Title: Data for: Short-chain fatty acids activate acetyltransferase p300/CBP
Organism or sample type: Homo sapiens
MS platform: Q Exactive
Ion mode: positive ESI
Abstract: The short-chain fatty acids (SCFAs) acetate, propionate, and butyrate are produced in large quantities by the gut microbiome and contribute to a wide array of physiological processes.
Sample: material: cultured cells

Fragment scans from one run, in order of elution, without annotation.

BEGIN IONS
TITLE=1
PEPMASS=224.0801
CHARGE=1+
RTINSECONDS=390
224.0802 100
113.0101 56
111.0143 48
222.0239 45
112.0178 13
219.8518 10
126.9721 8
68.0033 8
189.0287 8
171.0195 8
72.0521 8
65.9283 7
END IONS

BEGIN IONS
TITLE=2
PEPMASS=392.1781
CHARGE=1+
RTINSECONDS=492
392.1781 100
346.1727 31
347.1761 6
149.0238 5
260.1188 3
278.1098 2
320.1407 1
71.0866 1
END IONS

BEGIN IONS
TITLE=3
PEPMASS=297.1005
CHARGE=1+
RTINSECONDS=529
297.1001 100
211.0586 32
271.0793 11
225.0740 7
271.1104 7
133.0656 7
196.2363 5
158.0533 5
194.2237 5
104.0333 5
294.2097 5
87.0713 5
END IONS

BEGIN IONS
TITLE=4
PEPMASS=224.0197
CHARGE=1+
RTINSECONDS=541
222.0246 100
111.0144 60
113.0101 46
224.0202 38
112.0176 20
187.0331 4
190.0372 4
67.0426 4
189.0292 3
189.0449 3
188.0412 3
114.0134 3
80.0504 2
144.9817 2
END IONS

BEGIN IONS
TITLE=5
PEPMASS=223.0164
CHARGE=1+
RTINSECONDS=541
221.0210 100
111.0144 44
223.0166 42
112.0176 6
113.0101 6
187.0331 3
188.0417 3
END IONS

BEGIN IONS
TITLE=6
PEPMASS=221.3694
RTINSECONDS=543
111.0143 100
188.0411 10
187.0330 8
112.0176 5
113.0102 4
142.9857 4
67.0425 3
END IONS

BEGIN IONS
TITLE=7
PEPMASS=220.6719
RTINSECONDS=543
111.0143 100
188.0411 9
187.0329 8
112.0176 5
142.9857 3
END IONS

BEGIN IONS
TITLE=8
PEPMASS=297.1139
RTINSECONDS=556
297.1142 100
57.0710 5
211.0589 2
277.1810 2
193.1231 2
271.0795 2
270.1018 1
END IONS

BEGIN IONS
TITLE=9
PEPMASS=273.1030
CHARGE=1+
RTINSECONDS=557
273.1029 100
245.1079 1
END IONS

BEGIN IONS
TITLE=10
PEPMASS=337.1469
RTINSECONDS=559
59.0615 100
279.0941 58
280.0976 14
304.0890 7
305.0921 3
171.1382 2
END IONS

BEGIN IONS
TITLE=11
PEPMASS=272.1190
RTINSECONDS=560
272.1190 100
255.0915 1
END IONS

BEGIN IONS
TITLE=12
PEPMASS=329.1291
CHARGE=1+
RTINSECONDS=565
273.1029 100
219.0053 37
274.1063 18
98.9850 5
187.0333 5
220.0089 4
287.1302 3
288.1139 3
270.1035 2
END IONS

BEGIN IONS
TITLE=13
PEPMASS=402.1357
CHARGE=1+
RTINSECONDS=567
402.1362 100
400.1448 8
146.0604 3
386.1300 1
374.1288 1
128.0502 1
END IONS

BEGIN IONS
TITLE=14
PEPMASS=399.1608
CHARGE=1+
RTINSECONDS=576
399.1612 100
270.1023 3
372.1497 1
END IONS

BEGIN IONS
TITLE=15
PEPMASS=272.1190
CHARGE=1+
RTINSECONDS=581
272.1189 100
255.0927 1
END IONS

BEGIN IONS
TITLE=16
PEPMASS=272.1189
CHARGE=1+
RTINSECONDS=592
272.1191 100
270.1038 1
END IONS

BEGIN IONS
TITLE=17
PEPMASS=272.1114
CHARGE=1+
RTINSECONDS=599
133.0652 100
161.0966 88
270.1028 51
112.0222 17
68.0293 15
END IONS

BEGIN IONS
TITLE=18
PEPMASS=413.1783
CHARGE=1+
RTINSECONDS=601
355.1253 100
59.0615 52
356.1287 23
119.0860 23
270.1031 21
269.0952 21
271.1113 16
287.1299 6
397.1443 4
384.1497 2
END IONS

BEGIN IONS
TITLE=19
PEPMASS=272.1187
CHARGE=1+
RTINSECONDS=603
272.1189 100
270.1033 2
END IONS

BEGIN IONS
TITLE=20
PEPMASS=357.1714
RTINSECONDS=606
355.1254 100
273.1029 63
287.1299 52
357.1715 52
270.1033 13
274.1063 11
288.1335 9
339.1614 8
219.0577 7
271.1104 5
220.0609 4
272.1184 2
340.1648 2
END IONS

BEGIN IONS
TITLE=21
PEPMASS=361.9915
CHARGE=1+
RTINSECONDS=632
361.9916 100
251.9851 85
250.9773 71
111.0144 34
220.0135 25
219.0054 21
187.0333 14
249.9694 13
217.9974 9
141.9783 8
253.9806 7
221.0215 6
252.9745 6
252.9857 6
328.0035 4
END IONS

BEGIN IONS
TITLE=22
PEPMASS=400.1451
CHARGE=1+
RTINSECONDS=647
400.1449 100
296.2955 2
228.7545 1
217.1064 1
END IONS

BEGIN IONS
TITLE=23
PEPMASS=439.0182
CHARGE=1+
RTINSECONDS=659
329.0117 100
296.0319 86
439.0182 78
297.0401 66
330.0150 18
265.0679 18
328.0041 13
297.0577 10
298.0431 8
331.0080 7
295.0241 3
59.0614 3
326.9961 3
264.0606 2
END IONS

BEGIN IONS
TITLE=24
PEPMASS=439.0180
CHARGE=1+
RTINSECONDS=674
439.0182 100
329.0116 81
296.0322 18
330.0148 14
297.0397 10
59.0614 7
331.0079 6
328.0047 6
264.0593 6
265.0675 3
405.0293 3
114.0920 3
297.0561 2
97.1020 2
END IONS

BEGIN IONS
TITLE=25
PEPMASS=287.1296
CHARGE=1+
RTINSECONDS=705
287.1299 100
270.1032 53
144.0686 35
271.1099 18
272.1143 4
258.1115 3
145.0721 3
257.1086 3
146.0608 1
143.0609 1
128.1441 1
285.2995 1
END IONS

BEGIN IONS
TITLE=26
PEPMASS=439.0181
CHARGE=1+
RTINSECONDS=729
328.0038 100
329.0114 99
297.0399 78
265.0674 29
439.0180 29
296.0319 27
297.0569 12
330.0162 11
298.0421 11
264.0598 8
331.0064 5
329.9960 5
266.0703 4
299.0354 3
295.0243 3
59.0614 3
END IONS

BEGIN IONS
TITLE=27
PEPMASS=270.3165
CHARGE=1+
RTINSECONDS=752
270.3162 100
57.0709 1
END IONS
